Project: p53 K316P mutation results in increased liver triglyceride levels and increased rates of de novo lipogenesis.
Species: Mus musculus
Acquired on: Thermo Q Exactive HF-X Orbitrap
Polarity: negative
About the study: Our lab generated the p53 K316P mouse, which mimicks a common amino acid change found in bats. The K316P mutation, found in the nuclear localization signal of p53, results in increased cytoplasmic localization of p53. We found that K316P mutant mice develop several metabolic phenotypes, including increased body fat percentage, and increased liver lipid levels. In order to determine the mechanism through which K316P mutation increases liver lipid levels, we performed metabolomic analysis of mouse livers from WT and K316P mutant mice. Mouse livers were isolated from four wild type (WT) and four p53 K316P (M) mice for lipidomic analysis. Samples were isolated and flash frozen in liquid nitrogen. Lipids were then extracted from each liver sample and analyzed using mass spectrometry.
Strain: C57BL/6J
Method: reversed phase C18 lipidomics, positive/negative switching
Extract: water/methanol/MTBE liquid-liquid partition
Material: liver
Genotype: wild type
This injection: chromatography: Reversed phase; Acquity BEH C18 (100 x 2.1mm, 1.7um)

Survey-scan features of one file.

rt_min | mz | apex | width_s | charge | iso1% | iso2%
7.37 | 456.992 | 1.1e5 | 14 | - | - | -
7.37 | 765.612 | 1.0e5 | 8 | - | - | -
7.40 | 248.996 | 1.0e5 | 17 | - | - | -
7.42 | 377.004 | 1.2e5 | 14 | - | - | -
7.42 | 236.996 | 9.5e4 | 10 | - | - | -
7.42 | 260.996 | 9.3e4 | 7 | - | - | -
7.44 | 588.431 | 1.8e5 | 11 | - | - | -
7.44 | 977.476 | 1.7e5 | 6 | - | - | -
7.44 | 405.017 | 1.3e5 | 21 | - | - | -
7.44 | 463.001 | 9.2e4 | 12 | - | - | -
7.47 | 909.490 | 4.6e5 | 11 | 1 | 72 | -
7.47 | 218.741 | 2.9e5 | 17 | - | - | -
7.47 | 423.008 | 1.2e5 | 18 | - | - | -
7.49 | 935.506 | 2.7e5 | 7 | - | - | -
7.49 | 375.007 | 8.2e4 | 8 | - | - | -
7.51 | 1365.976 | 1.9e5 | 133 | - | - | -
7.51 | 332.998 | 1.7e5 | 70 | - | - | -
7.51 | 1765.946 | 1.5e5 | 30 | - | - | -
7.54 | 356.998 | 1.2e5 | 36 | - | - | -
7.56 | 790.568 | 7.5e5 | 10 | 1 | 49 | -
7.56 | 258.021 | 2.3e5 | 70 | - | - | -
7.56 | 590.447 | 2.2e5 | 23 | - | - | -
7.56 | 294.183 | 1.9e5 | 32 | - | - | -
7.56 | 871.424 | 1.7e5 | 6 | - | - | -
7.56 | 473.005 | 1.5e5 | 70 | - | - | -
7.56 | 451.001 | 1.4e5 | 10 | - | - | -
7.56 | 370.994 | 1.3e5 | 33 | - | - | -
7.56 | 452.998 | 1.2e5 | 48 | - | - | -
7.56 | 316.984 | 1.2e5 | 36 | - | - | -
7.58 | 1800.118 | 2.9e5 | 70 | - | - | -
7.58 | 1665.956 | 2.7e5 | 28 | - | - | -
7.58 | 832.540 | 2.2e5 | 6 | - | - | -
7.58 | 1089.455 | 2.0e5 | 10 | - | - | -
7.58 | 358.995 | 1.3e5 | 31 | - | - | -
7.58 | 218.746 | 1.2e5 | 8 | - | - | -
7.58 | 365.004 | 1.1e5 | 20 | - | - | -
7.61 | 907.399 | 2.0e5 | 10 | - | - | -
7.63 | 875.463 | 6.6e5 | 11 | 1 | 42 | 41
7.63 | 953.478 | 6.4e5 | 11 | 1 | 48 | -
7.63 | 916.421 | 5.1e5 | 11 | - | - | -
7.63 | 917.428 | 4.9e5 | 11 | 1 | 51 | -
7.63 | 902.481 | 4.4e5 | 10 | 1 | 76 | -
7.63 | 1657.996 | 3.7e5 | 6 | 1 | 119 | -
7.63 | 1021.466 | 2.8e5 | 10 | 1 | 79 | -
7.63 | 536.389 | 2.0e5 | 7 | - | - | -
7.63 | 782.619 | 1.9e5 | 23 | - | - | -
7.63 | 906.393 | 1.9e5 | 10 | - | - | -
7.63 | 1185.834 | 1.7e5 | 16 | - | - | -
7.63 | 1638.020 | 1.6e5 | 7 | - | - | -
7.63 | 257.004 | 1.3e5 | 9 | - | - | -
7.63 | 430.995 | 1.2e5 | 7 | - | - | -
7.63 | 385.010 | 1.1e5 | 7 | - | - | -
7.65 | 863.525 | 3.9e5 | 50 | - | - | -
7.65 | 809.639 | 2.2e5 | 24 | - | - | -
7.65 | 461.004 | 1.5e5 | 26 | - | - | -
7.65 | 300.992 | 1.3e5 | 9 | - | - | -
7.65 | 437.023 | 1.1e5 | 10 | - | - | -
7.68 | 766.624 | 3.1e5 | 10 | 1 | 45 | -
7.68 | 862.584 | 2.3e5 | 9 | - | - | -
7.68 | 791.627 | 1.6e5 | 33 | - | - | -
7.68 | 398.987 | 1.1e5 | 20 | - | - | -
7.70 | 879.505 | 4.6e5 | 9 | 1 | 56 | -
7.70 | 776.653 | 2.6e5 | 7 | - | - | -
7.70 | 629.040 | 2.3e5 | 99 | - | - | -
7.70 | 314.987 | 1.1e5 | 17 | - | - | -
7.73 | 793.644 | 3.2e5 | 11 | 1 | 69 | -
7.73 | 866.556 | 2.9e5 | 13 | - | - | -
7.73 | 845.072 | 1.3e5 | 14 | - | - | -
7.75 | 542.292 | 4.3e5 | 10 | 1 | 42 | -
7.75 | 432.992 | 1.7e5 | 24 | - | - | -
7.77 | 782.478 | 5.4e5 | 7 | 1 | 65 | -
7.77 | 778.505 | 4.7e5 | 10 | - | - | -
7.77 | 818.553 | 1.7e5 | 23 | - | - | -
7.77 | 435.024 | 1.4e5 | 41 | - | - | -
7.77 | 324.991 | 9.4e4 | 14 | - | - | -
7.80 | 1799.117 | 3.1e5 | 32 | - | - | -
7.80 | 485.004 | 1.1e5 | 17 | - | - | -
7.80 | 291.007 | 9.0e4 | 26 | - | - | -
7.80 | 337.009 | 8.0e4 | 11 | - | - | -
7.82 | 602.447 | 1.2e6 | 10 | 1 | 38 | -
7.82 | 560.436 | 4.4e5 | 8 | - | - | -
7.82 | 842.556 | 2.8e5 | 10 | - | - | -
7.82 | 302.206 | 2.5e5 | 17 | - | - | -
7.82 | 423.007 | 1.6e5 | 16 | - | - | -
7.82 | 247.000 | 1.1e5 | 16 | - | - | -
7.82 | 380.997 | 1.0e5 | 10 | - | - | -
7.84 | 855.504 | 1.0e6 | 9 | 1 | 51 | -
7.84 | 743.488 | 4.4e5 | 10 | 1 | 41 | -
7.84 | 935.506 | 3.5e5 | 7 | - | - | -
7.84 | 862.627 | 3.0e5 | 30 | - | - | -
7.84 | 411.006 | 1.4e5 | 31 | - | - | -
7.84 | 334.994 | 1.1e5 | 27 | - | - | -
7.84 | 405.016 | 1.1e5 | 10 | - | - | -
7.84 | 347.012 | 1.0e5 | 11 | - | - | -
7.87 | 861.491 | 4.7e5 | 7 | 1 | 68 | -
7.87 | 911.507 | 2.3e5 | 9 | - | - | -
7.87 | 1216.829 | 1.5e5 | 10 | - | - | -
7.87 | 868.569 | 1.4e5 | 13 | - | - | -
7.87 | 375.007 | 1.1e5 | 10 | - | - | -
7.87 | 505.012 | 1.0e5 | 10 | - | - | -
7.89 | 896.546 | 7.1e5 | 7 | 1 | 47 | -
7.89 | 218.741 | 3.2e5 | 20 | - | - | -
7.89 | 836.526 | 2.1e5 | 7 | - | - | -
7.92 | 319.000 | 1.4e5 | 27 | - | - | -
7.92 | 338.988 | 1.3e5 | 13 | - | - | -
7.92 | 472.986 | 1.2e5 | 10 | - | - | -
7.94 | 305.023 | 1.9e5 | 39 | - | - | -
7.94 | 786.509 | 1.7e5 | 23 | - | - | -
7.94 | 487.020 | 1.0e5 | 13 | - | - | -
7.96 | 204.989 | 1.8e5 | 33 | - | - | -
7.96 | 216.989 | 1.3e5 | 40 | - | - | -
7.96 | 425.004 | 1.1e5 | 7 | - | - | -
7.96 | 409.312 | 1.1e5 | 16 | - | - | -
7.96 | 469.029 | 1.1e5 | 22 | - | - | -
7.96 | 401.004 | 1.1e5 | 19 | - | - | -
7.99 | 645.511 | 4.5e5 | 9 | - | - | -
7.99 | 497.096 | 2.0e5 | 43 | - | - | -
7.99 | 382.995 | 1.3e5 | 16 | - | - | -
7.99 | 374.988 | 1.1e5 | 17 | - | - | -
8.01 | 762.509 | 7.7e5 | 9 | 1 | 46 | -
8.01 | 827.464 | 2.6e5 | 9 | - | - | -
8.01 | 304.984 | 1.8e5 | 29 | - | - | -
8.01 | 1365.975 | 1.7e5 | 45 | - | - | -
8.01 | 296.997 | 1.3e5 | 13 | - | - | -
8.01 | 307.000 | 1.3e5 | 47 | - | - | -
8.01 | 455.014 | 1.2e5 | 9 | - | - | -
8.03 | 837.489 | 6.6e5 | 10 | 1 | 43 | -
8.03 | 804.520 | 1.9e5 | 10 | - | - | -
8.03 | 308.998 | 1.4e5 | 23 | - | - | -
8.06 | 854.500 | 1.2e6 | 12 | - | - | -
8.06 | 758.477 | 5.6e5 | 22 | - | - | -
8.06 | 776.499 | 2.7e5 | 7 | - | - | -
8.06 | 350.988 | 1.4e5 | 19 | - | - | -
8.08 | 876.481 | 3.1e5 | 12 | - | - | -
8.08 | 780.519 | 1.7e5 | 20 | - | - | -
8.08 | 348.991 | 1.5e5 | 27 | - | - | -
8.08 | 346.994 | 1.1e5 | 20 | - | - | -
8.08 | 433.010 | 1.1e5 | 15 | - | - | -
8.11 | 616.462 | 6.7e5 | 10 | 1 | 41 | -
8.11 | 940.534 | 3.8e5 | 13 | 1 | 64 | -
8.11 | 413.004 | 1.8e5 | 16 | - | - | -
8.11 | 736.490 | 1.5e5 | 7 | - | - | -
8.11 | 844.568 | 1.4e5 | 9 | - | - | -
8.11 | 310.178 | 1.3e5 | 12 | - | - | -
8.13 | 446.377 | 6.1e5 | 9 | 1 | 39 | -
8.13 | 808.494 | 6.0e5 | 10 | 1 | 65 | -
8.13 | 905.521 | 3.2e5 | 9 | - | - | -
8.13 | 937.521 | 2.1e5 | 7 | - | - | -
8.13 | 457.010 | 9.5e4 | 10 | - | - | -
8.16 | 863.529 | 4.7e5 | 13 | - | - | -
8.16 | 901.546 | 2.2e5 | 9 | 1 | 75 | -
8.16 | 360.991 | 1.0e5 | 12 | - | - | -
8.18 | 855.504 | 1.3e6 | 15 | - | - | -
8.18 | 312.172 | 1.7e5 | 29 | - | - | -
8.18 | 264.991 | 1.4e5 | 13 | - | - | -
8.18 | 435.024 | 1.3e5 | 25 | - | - | -
8.18 | 810.533 | 1.3e5 | 10 | - | - | -
8.18 | 437.004 | 1.2e5 | 12 | - | - | -
8.21 | 522.394 | 2.2e5 | 6 | - | - | -
8.21 | 1008.521 | 1.3e5 | 12 | - | - | -
8.23 | 823.534 | 1.1e6 | 10 | - | - | -
8.23 | 380.998 | 1.4e5 | 10 | - | - | -
8.23 | 890.521 | 1.2e5 | 7 | - | - | -
8.23 | 416.998 | 9.2e4 | 13 | - | - | -
8.25 | 842.557 | 4.1e5 | 9 | - | - | -
8.25 | 862.541 | 3.7e5 | 12 | - | - | -
8.25 | 286.993 | 1.6e5 | 51 | - | - | -
8.25 | 915.600 | 1.6e5 | 7 | - | - | -
8.28 | 877.481 | 3.6e5 | 14 | - | - | -
8.28 | 904.497 | 2.8e5 | 6 | - | - | -
8.28 | 759.481 | 2.5e5 | 28 | 1 | 63 | -
8.28 | 355.000 | 1.4e5 | 9 | - | - | -
8.30 | 955.494 | 3.5e5 | 7 | - | - | -
8.30 | 454.036 | 1.5e5 | 22 | - | - | -
8.30 | 370.994 | 1.2e5 | 15 | - | - | -
8.33 | 887.508 | 1.3e6 | 10 | 1 | 47 | 16
8.33 | 920.469 | 3.3e5 | 12 | - | - | -
8.33 | 918.438 | 3.3e5 | 7 | 1 | 83 | -
8.33 | 1201.838 | 1.7e5 | 72 | - | - | -
8.33 | 267.144 | 1.3e5 | 12 | - | - | -
8.33 | 372.991 | 1.1e5 | 15 | - | - | -
8.35 | 860.547 | 4.2e5 | 9 | - | - | -
8.35 | 1588.039 | 3.3e5 | 7 | 1 | 106 | -
8.35 | 266.987 | 2.0e5 | 30 | - | - | -
8.35 | 473.283 | 1.6e5 | 20 | - | - | -
8.35 | 385.010 | 1.5e5 | 10 | - | - | -
8.35 | 432.992 | 1.3e5 | 26 | - | - | -
8.38 | 916.534 | 1.4e6 | 9 | - | - | -
8.38 | 790.532 | 9.9e5 | 9 | - | - | -
8.38 | 800.537 | 6.4e5 | 18 | 1 | 25 | -
8.38 | 838.517 | 4.4e5 | 6 | 1 | 49 | -
8.38 | 1652.090 | 3.7e5 | 6 | - | - | -
8.38 | 984.521 | 3.7e5 | 9 | - | - | -
8.38 | 863.547 | 3.4e5 | 14 | - | - | -
8.38 | 865.538 | 3.4e5 | 7 | - | - | -
8.38 | 242.986 | 2.3e5 | 16 | - | - | -
8.38 | 909.037 | 2.0e5 | 92 | - | - | -
8.38 | 355.020 | 1.6e5 | 13 | - | - | -
8.38 | 440.999 | 1.6e5 | 22 | - | - | -
8.40 | 856.511 | 6.4e5 | 10 | - | - | -
8.40 | 871.551 | 3.7e5 | 6 | - | - | -
8.40 | 782.536 | 2.5e5 | 19 | - | - | -
8.45 | 772.515 | 4.8e5 | 7 | - | - | -
8.45 | 1799.117 | 2.4e5 | 9 | - | - | -
8.45 | 903.562 | 1.9e5 | 6 | - | - | -
8.47 | 862.614 | 3.8e5 | 10 | - | - | -
8.49 | 652.457 | 5.4e5 | 8 | - | - | -
8.49 | 285.017 | 4.6e5 | 155 | - | - | -
8.49 | 592.436 | 4.1e5 | 6 | - | - | -
8.49 | 557.458 | 3.2e5 | 20 | - | - | -
8.52 | 792.584 | 9.1e5 | 7 | 1 | 48 | -
8.52 | 966.550 | 6.9e5 | 8 | 1 | 91 | -
8.52 | 970.478 | 3.3e5 | 6 | - | - | -
8.52 | 341.109 | 2.1e5 | 21 | - | - | -
8.54 | 1678.111 | 1.3e6 | 7 | 1 | 107 | -
8.54 | 814.518 | 9.9e5 | 7 | 1 | 56 | -
8.54 | 743.490 | 7.4e5 | 18 | 1 | 56 | -
8.54 | 1602.078 | 7.1e5 | 8 | 1 | 114 | -
8.54 | 1672.079 | 6.6e5 | 7 | 1 | 111 | -
8.54 | 841.539 | 6.5e5 | 10 | 1 | 62 | -
8.54 | 960.521 | 6.1e5 | 8 | - | - | -
8.54 | 745.503 | 5.9e5 | 11 | 1 | 43 | -
8.54 | 813.518 | 4.4e5 | 10 | - | - | -
8.54 | 1681.119 | 3.9e5 | 7 | - | - | -
8.54 | 540.090 | 3.3e5 | 29 | - | - | -
8.54 | 1200.834 | 3.0e5 | 31 | - | - | -
8.54 | 341.004 | 2.4e5 | 12 | - | - | -
8.56 | 1696.079 | 6.5e5 | 7 | 1 | 98 | 58
8.56 | 499.039 | 5.4e5 | 115 | - | - | -
8.56 | 924.578 | 4.5e5 | 6 | - | - | -
8.56 | 304.984 | 3.3e5 | 14 | - | - | -
8.56 | 1765.074 | 3.1e5 | 12 | - | - | -
8.56 | 1465.969 | 2.6e5 | 70 | - | - | -
8.59 | 1652.094 | 8.5e5 | 7 | 1 | 93 | -
8.59 | 1541.041 | 4.7e5 | 7 | - | - | -
8.59 | 1091.753 | 2.8e5 | 14 | - | - | -
8.61 | 710.478 | 7.6e5 | 6 | - | - | -
8.61 | 836.547 | 7.3e5 | 8 | - | - | -
8.61 | 984.521 | 6.5e5 | 5 | - | - | -
8.61 | 1564.037 | 6.2e5 | 6 | 1 | 102 | -
8.61 | 791.533 | 3.8e5 | 8 | - | - | -
8.63 | 828.481 | 9.6e5 | 7 | - | - | -
8.63 | 776.526 | 3.0e5 | 8 | - | - | -
8.65 | 862.589 | 3.3e5 | 11 | - | - | -
8.65 | 869.520 | 2.8e5 | 5 | - | - | -
8.68 | 769.504 | 1.1e6 | 8 | 1 | 66 | -
8.68 | 778.504 | 3.6e5 | 7 | - | - | -
8.68 | 1134.750 | 2.3e5 | 7 | - | - | -
8.70 | 847.551 | 5.8e5 | 6 | - | - | -
8.70 | 871.551 | 5.2e5 | 7 | - | - | -
8.70 | 839.510 | 4.4e5 | 7 | - | - | -
8.72 | 1602.084 | 7.5e5 | 4 | - | - | -
8.72 | 1010.536 | 7.5e5 | 8 | - | - | -
8.72 | 1679.112 | 5.6e5 | 12 | 1 | 101 | -
8.72 | 844.068 | 4.1e5 | 18 | - | - | -
8.72 | 630.478 | 4.1e5 | 7 | - | - | -
8.72 | 353.200 | 3.9e5 | 25 | - | - | -
8.72 | 1722.094 | 3.7e5 | 18 | - | - | -
8.72 | 559.474 | 2.8e5 | 6 | - | - | -
8.75 | 864.533 | 1.3e6 | 10 | 1 | 52 | 59
8.75 | 1772.110 | 1.2e6 | 7 | 1 | 111 | 64
8.75 | 1370.782 | 1.1e6 | 10 | 1 | 82 | 30
8.75 | 891.552 | 9.2e5 | 10 | - | - | -
8.75 | 719.535 | 7.6e5 | 6 | - | - | -
8.75 | 391.001 | 2.1e5 | 19 | - | - | -
8.77 | 1640.070 | 8.1e5 | 6 | - | - | -
8.77 | 659.515 | 6.8e5 | 6 | - | - | -
8.77 | 1642.081 | 4.0e5 | 7 | - | - | -
8.77 | 397.227 | 3.3e5 | 17 | - | - | -
8.79 | 804.481 | 7.3e5 | 5 | - | - | -
8.79 | 752.524 | 5.6e5 | 7 | - | - | -
8.79 | 896.468 | 3.8e5 | 10 | - | - | -
8.79 | 473.283 | 2.3e5 | 15 | - | - | -
8.79 | 358.994 | 2.1e5 | 14 | - | - | -
8.82 | 1521.992 | 1.2e6 | 4 | 1 | 69 | -
8.82 | 1658.040 | 6.6e5 | 5 | 1 | 117 | -
8.82 | 1544.977 | 5.3e5 | 5 | - | - | -
8.82 | 906.424 | 5.2e5 | 8 | - | - | -
8.82 | 1723.096 | 5.0e5 | 12 | - | - | -
8.82 | 782.494 | 2.0e5 | 15 | - | - | -
8.84 | 1654.108 | 1.2e6 | 8 | 1 | 130 | -
8.84 | 1167.702 | 5.5e5 | 6 | - | - | -
8.84 | 1799.112 | 5.0e5 | 14 | 1 | 76 | -
8.84 | 266.152 | 3.3e5 | 8 | - | - | -
8.84 | 254.986 | 2.1e5 | 7 | - | - | -
8.86 | 632.494 | 1.4e6 | 7 | 1 | 36 | -
8.86 | 1151.707 | 9.9e5 | 7 | 1 | 50 | -
8.86 | 818.556 | 7.4e5 | 10 | 1 | 38 | -
8.86 | 1672.082 | 4.5e5 | 5 | - | - | -
8.86 | 960.522 | 3.7e5 | 7 | - | - | -
8.86 | 1564.037 | 3.0e5 | 8 | - | - | -
8.86 | 897.471 | 2.8e5 | 11 | - | - | -
8.88 | 627.501 | 1.3e6 | 6 | 1 | 36 | -
8.88 | 1407.046 | 1.1e6 | 6 | 1 | 100 | 59
8.91 | 793.504 | 9.4e5 | 7 | - | - | -
8.93 | 1567.059 | 1.3e6 | 15 | - | - | -
8.93 | 840.558 | 7.6e5 | 5 | - | - | -
8.93 | 1175.777 | 6.4e5 | 6 | - | - | -
8.95 | 782.536 | 9.9e5 | 11 | - | - | -
8.97 | 1612.056 | 1.2e6 | 8 | - | - | -
8.97 | 1574.020 | 9.7e5 | 5 | - | - | -
9.00 | 925.507 | 1.1e6 | 9 | - | - | -
9.02 | 850.111 | 1.1e6 | 8 | - | - | -
9.02 | 1674.098 | 9.7e5 | 9 | - | - | -
9.02 | 862.605 | 7.8e5 | 21 | - | - | -
9.02 | 710.479 | 6.6e5 | 8 | - | - | -
9.04 | 841.535 | 7.0e5 | 11 | - | - | -
9.06 | 218.732 | 1.2e6 | 12 | - | - | -
9.06 | 1638.068 | 1.0e6 | 8 | - | - | -
9.06 | 602.483 | 9.3e5 | 5 | - | - | -
9.09 | 1562.042 | 5.0e5 | 9 | 1 | 100 | -
9.13 | 909.551 | 1.0e6 | 9 | - | - | -
9.15 | 1589.064 | 1.0e6 | 9 | 1 | 83 | -
9.15 | 679.982 | 6.8e5 | 13 | - | - | -
9.15 | 499.039 | 6.7e5 | 15 | - | - | -
9.17 | 795.519 | 9.6e5 | 8 | - | - | -
9.17 | 1618.095 | 7.3e5 | 9 | - | - | -
9.17 | 733.484 | 5.5e5 | 5 | - | - | -
9.17 | 677.983 | 5.2e5 | 16 | - | - | -
9.20 | 279.233 | 1.3e6 | 9 | - | - | -
9.20 | 843.552 | 1.0e6 | 8 | - | - | -
9.20 | 686.478 | 9.0e5 | 8 | - | - | -
9.20 | 682.040 | 5.3e5 | 11 | - | - | -
9.22 | 1520.063 | 1.2e6 | 16 | - | - | -
9.22 | 1530.055 | 1.1e6 | 9 | 1 | 128 | 61
9.22 | 765.576 | 8.5e5 | 7 | - | - | -
9.22 | 721.482 | 5.9e5 | 12 | - | - | -
9.24 | 303.233 | 7.6e5 | 12 | - | - | -
9.24 | 1184.831 | 6.2e5 | 12 | - | - | -
9.26 | 902.593 | 6.4e5 | 7 | - | - | -
9.29 | 780.482 | 7.6e5 | 7 | - | - | -
9.29 | 325.184 | 5.9e5 | 15 | - | - | -
9.33 | 602.484 | 5.5e5 | 7 | - | - | -
9.44 | 480.310 | 9.1e5 | 18 | - | - | -
9.48 | 279.233 | 9.4e5 | 5 | - | - | -
9.50 | 1622.119 | 1.3e6 | 6 | - | - | -
9.57 | 847.535 | 1.3e6 | 6 | - | - | -
10.03 | 293.179 | 1.0e6 | 12 | - | - | -
10.07 | 1554.065 | 1.2e6 | 8 | - | - | -
10.07 | 1515.064 | 1.1e6 | 8 | - | - | -
10.07 | 311.169 | 1.1e6 | 8 | - | - | -
10.07 | 565.511 | 9.6e5 | 6 | - | - | -
10.12 | 325.184 | 7.4e5 | 13 | - | - | -
10.12 | 453.033 | 6.5e5 | 15 | - | - | -
10.16 | 864.615 | 9.8e5 | 8 | - | - | -
10.16 | 299.068 | 5.1e5 | 13 | - | - | -
10.18 | 895.584 | 1.3e6 | 8 | - | - | -
10.18 | 1572.105 | 1.1e6 | 9 | - | - | -
10.18 | 851.566 | 9.5e5 | 17 | - | - | -
10.18 | 1670.132 | 8.8e5 | 9 | 1 | 150 | -
10.20 | 1668.123 | 1.0e6 | 6 | - | - | -
10.20 | 786.567 | 8.1e5 | 6 | - | - | -
10.22 | 441.016 | 6.2e5 | 15 | - | - | -
10.22 | 677.983 | 5.7e5 | 18 | - | - | -
10.24 | 1609.141 | 7.5e5 | 8 | - | - | -
10.26 | 699.498 | 8.5e5 | 14 | - | - | -
10.26 | 436.284 | 7.0e5 | 5 | - | - | -
10.29 | 1506.077 | 1.2e6 | 5 | 1 | 88 | -
10.29 | 702.509 | 9.0e5 | 6 | - | - | -
10.29 | 817.519 | 8.3e5 | 5 | - | - | -
10.29 | 293.179 | 7.4e5 | 7 | - | - | -
10.29 | 1480.071 | 7.3e5 | 5 | 1 | 117 | -
10.29 | 309.175 | 4.6e5 | 7 | - | - | -
10.29 | 339.200 | 3.8e5 | 5 | - | - | -
10.31 | 311.169 | 5.6e5 | 8 | - | - | -
10.33 | 1478.876 | 9.7e5 | 5 | - | - | -
10.33 | 866.592 | 7.6e5 | 5 | - | - | -
10.35 | 1515.065 | 1.0e6 | 4 | - | - | -
10.35 | 824.545 | 8.5e5 | 9 | - | - | -
10.35 | 838.555 | 7.3e5 | 7 | - | - | -
10.35 | 814.552 | 5.9e5 | 7 | - | - | -
10.37 | 899.624 | 1.0e6 | 8 | - | - | -
10.44 | 541.086 | 1.4e6 | 26 | - | - | -
10.44 | 255.233 | 9.8e5 | 9 | - | - | -
10.46 | 281.249 | 1.2e6 | 10 | - | - | -
10.55 | 1606.161 | 1.4e6 | 11 | - | - | -
10.57 | 822.561 | 1.2e6 | 5 | - | - | -
10.57 | 863.565 | 1.1e6 | 5 | - | - | -
10.72 | 803.566 | 1.2e6 | 25 | - | - | -
10.74 | 714.510 | 1.2e6 | 12 | - | - | -
10.76 | 838.600 | 1.1e6 | 8 | 1 | 59 | -
10.76 | 1548.107 | 1.1e6 | 12 | - | - | -
10.76 | 889.582 | 8.2e5 | 5 | - | - | -
10.78 | 732.557 | 1.2e6 | 5 | - | - | -
10.78 | 679.982 | 9.1e5 | 20 | - | - | -
10.80 | 702.546 | 1.1e6 | 4 | - | - | -
10.80 | 1541.142 | 6.0e5 | 9 | - | - | -
10.82 | 815.630 | 5.9e5 | 8 | - | - | -
10.85 | 764.525 | 9.9e5 | 29 | - | - | -
10.85 | 828.577 | 7.4e5 | 17 | - | - | -
10.85 | 718.539 | 5.2e5 | 7 | - | - | -
10.87 | 826.562 | 1.1e6 | 60 | 1 | 64 | -
10.87 | 866.630 | 8.4e5 | 5 | 1 | 45 | -
10.87 | 1463.126 | 5.9e5 | 5 | - | - | -
10.87 | 879.597 | 4.5e5 | 21 | - | - | -
10.89 | 781.593 | 7.4e5 | 5 | - | - | -
10.89 | 1593.169 | 6.1e5 | 12 | - | - | -
10.89 | 1565.172 | 4.4e5 | 7 | - | - | -
10.89 | 303.027 | 3.5e5 | 42 | - | - | -
10.91 | 1513.109 | 1.3e6 | 5 | - | - | -
